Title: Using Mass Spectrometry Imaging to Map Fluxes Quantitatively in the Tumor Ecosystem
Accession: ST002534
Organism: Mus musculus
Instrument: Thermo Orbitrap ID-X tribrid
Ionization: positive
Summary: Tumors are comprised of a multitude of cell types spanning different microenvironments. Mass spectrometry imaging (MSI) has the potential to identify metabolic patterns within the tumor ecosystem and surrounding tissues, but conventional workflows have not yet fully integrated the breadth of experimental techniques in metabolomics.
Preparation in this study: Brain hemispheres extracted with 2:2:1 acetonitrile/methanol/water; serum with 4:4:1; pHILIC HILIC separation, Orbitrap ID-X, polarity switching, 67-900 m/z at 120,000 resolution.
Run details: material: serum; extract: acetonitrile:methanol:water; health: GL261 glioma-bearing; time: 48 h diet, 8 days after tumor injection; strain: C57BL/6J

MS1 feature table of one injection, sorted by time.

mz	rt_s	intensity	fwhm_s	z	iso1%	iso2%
69.113	293	1.5e4	27	-	-	-
141.067	295	9.8e4	34	-	-	-
103.050	295	7.7e4	13	-	-	-
143.064	295	5.7e4	36	-	-	-
173.092	295	4.0e4	11	-	-	-
180.038	295	2.6e4	21	-	-	-
178.041	295	2.5e4	32	-	-	-
310.550	295	2.4e4	17	-	-	-
311.548	295	2.3e4	17	-	-	-
249.070	295	2.2e4	15	-	-	-
106.065	295	1.6e4	54	-	-	-
232.044	297	1.7e5	21	-	-	-
124.040	297	8.7e4	30	-	-	-
234.041	297	8.3e4	19	-	-	-
194.070	297	7.8e4	21	-	-	-
71.037	297	7.8e4	32	-	-	-
196.067	297	6.7e4	23	-	-	-
183.035	297	6.1e4	27	-	-	-
107.087	297	4.2e4	34	-	-	-
198.064	297	2.6e4	17	-	-	-
312.547	297	2.5e4	19	-	-	-
73.034	297	2.5e4	38	-	-	-
313.545	297	2.2e4	8	-	-	-
873.075	297	2.2e4	11	-	-	-
499.057	299	1.8e5	8	-	-	-
552.060	299	1.7e5	15	-	-	-
553.059	299	1.6e5	13	-	-	-
395.047	299	1.6e5	8	-	-	-
186.222	299	1.6e5	19	1	11	-
554.057	299	1.6e5	11	1	37	31
721.055	299	1.4e5	15	-	-	-
230.047	299	1.4e5	21	-	-	-
501.054	299	1.3e5	8	-	-	-
344.041	299	1.3e5	15	-	-	-
389.056	299	1.2e5	6	-	-	-
497.060	299	1.2e5	8	-	-	-
551.062	299	1.1e5	11	-	-	-
442.060	299	1.1e5	8	-	-	-
118.060	299	9.9e4	8	-	-	-
450.048	299	9.5e4	8	-	-	-
148.097	299	9.0e4	13	-	-	-
339.048	299	8.7e4	8	-	-	-
550.063	299	8.1e4	6	-	-	-
79.229	299	6.9e4	11	-	-	-
607.060	299	6.6e4	8	-	-	-
605.063	299	6.3e4	8	-	-	-
660.063	299	5.9e4	8	-	-	-
79.008	299	5.9e4	11	-	-	-
119.064	299	5.7e4	6	1	16	-
79.451	299	5.5e4	11	-	-	-
609.057	299	5.4e4	8	-	-	-
341.045	299	5.1e4	8	-	-	-
196.097	299	5.1e4	8	-	-	-
819.073	299	5.1e4	13	-	-	-
821.070	299	4.5e4	13	-	-	-
420.551	299	4.4e4	6	-	-	-
658.067	299	4.4e4	8	-	-	-
291.038	299	4.4e4	8	-	-	-
817.076	299	4.3e4	6	-	-	-
823.068	299	4.0e4	8	-	-	-
79.230	299	3.9e4	8	-	-	-
723.052	299	3.8e4	13	-	-	-
875.072	299	3.7e4	13	-	-	-
79.008	299	3.4e4	11	-	-	-
343.006	299	3.4e4	8	-	-	-
166.107	299	2.8e4	50	-	-	-
69.045	299	2.7e4	10	-	-	-
79.452	299	2.7e4	13	-	-	-
123.093	299	2.6e4	8	-	-	-
211.133	299	2.6e4	10	-	-	-
236.038	299	2.5e4	15	-	-	-
99.055	299	2.5e4	15	-	-	-
345.003	299	2.3e4	6	-	-	-
78.786	299	2.2e4	6	-	-	-
247.073	299	2.2e4	21	-	-	-
163.133	299	2.1e4	11	-	-	-
716.025	299	2.1e4	8	-	-	-
718.022	299	1.8e4	15	-	-	-
89.115	299	1.6e4	13	-	-	-
119.080	301	1.6e5	6	-	-	-
290.160	301	1.4e5	8	-	-	-
136.014	301	7.6e4	8	-	-	-
143.082	301	4.0e4	23	-	-	-
662.060	301	3.6e4	11	-	-	-
154.086	301	2.1e4	42	-	-	-
157.133	301	2.0e4	10	-	-	-
134.118	301	1.7e4	8	-	-	-
240.109	304	7.2e4	15	-	-	-
196.064	304	3.1e4	8	-	-	-
172.133	306	8.9e4	27	-	-	-
283.114	306	6.3e4	8	-	-	-
137.096	306	5.4e4	17	-	-	-
388.342	306	2.4e4	21	-	-	-
116.076	308	1.7e5	10	-	-	-
105.045	308	1.6e5	275	-	-	-
116.081	308	1.4e5	10	-	-	-
116.080	308	1.4e5	10	-	-	-
72.082	308	1.0e5	14	-	-	-
214.253	308	7.0e4	12	-	-	-
136.112	308	7.0e4	12	-	-	-
